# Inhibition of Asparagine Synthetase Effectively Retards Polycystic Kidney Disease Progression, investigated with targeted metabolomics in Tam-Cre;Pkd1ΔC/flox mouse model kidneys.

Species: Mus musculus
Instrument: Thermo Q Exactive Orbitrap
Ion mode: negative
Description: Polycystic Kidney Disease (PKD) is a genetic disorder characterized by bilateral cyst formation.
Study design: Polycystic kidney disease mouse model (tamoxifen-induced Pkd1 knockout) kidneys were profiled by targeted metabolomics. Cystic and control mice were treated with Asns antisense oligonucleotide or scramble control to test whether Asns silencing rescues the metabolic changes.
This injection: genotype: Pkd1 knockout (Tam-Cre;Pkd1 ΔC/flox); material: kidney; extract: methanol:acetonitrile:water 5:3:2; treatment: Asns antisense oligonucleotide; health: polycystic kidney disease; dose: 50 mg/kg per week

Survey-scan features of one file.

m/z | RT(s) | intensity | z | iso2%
265.217 | 168 | 5.5e4 | - | -
473.368 | 168 | 5.2e4 | - | -
481.302 | 168 | 6.1e4 | - | -
116.035 | 168 | 6.1e4 | - | -
415.307 | 169 | 7.9e4 | - | -
805.580 | 169 | 5.9e4 | - | -
405.286 | 169 | 5.8e4 | - | -
808.513 | 169 | 5.4e4 | - | -
328.232 | 169 | 1.1e5 | - | -
151.040 | 169 | 6.8e4 | - | -
97.066 | 169 | 1.1e5 | - | -
874.598 | 169 | 6.1e4 | - | -
217.108 | 169 | 5.7e4 | - | -
88.004 | 170 | 3.4e5 | - | -
180.034 | 170 | 2.7e5 | - | -
134.897 | 170 | 6.7e4 | - | -
614.563 | 170 | 6.2e4 | - | -
681.480 | 170 | 5.7e4 | - | -
185.046 | 170 | 5.5e4 | - | -
155.071 | 170 | 5.5e4 | - | -
723.516 | 170 | 3.1e5 | - | -
838.433 | 170 | 6.3e4 | - | -
99.045 | 170 | 6.1e4 | - | -
369.267 | 170 | 5.5e4 | - | -
231.051 | 170 | 5.3e4 | - | -
135.895 | 170 | 4.5e5 | - | -
365.247 | 170 | 3.7e5 | 1 | 33
248.080 | 170 | 3.5e5 | - | -
375.276 | 170 | 2.1e5 | 1 | -
132.900 | 170 | 2.0e5 | - | -
136.863 | 170 | 1.9e5 | - | -
740.520 | 170 | 1.6e5 | 1 | -
129.019 | 170 | 1.5e5 | - | -
809.518 | 170 | 1.1e5 | - | -
207.106 | 170 | 1.1e5 | - | -
161.046 | 170 | 6.8e4 | - | -
454.275 | 170 | 6.3e4 | - | -
713.494 | 170 | 5.5e4 | - | -
97.579 | 170 | 5.5e4 | - | -
80.917 | 170 | 5.8e5 | - | -
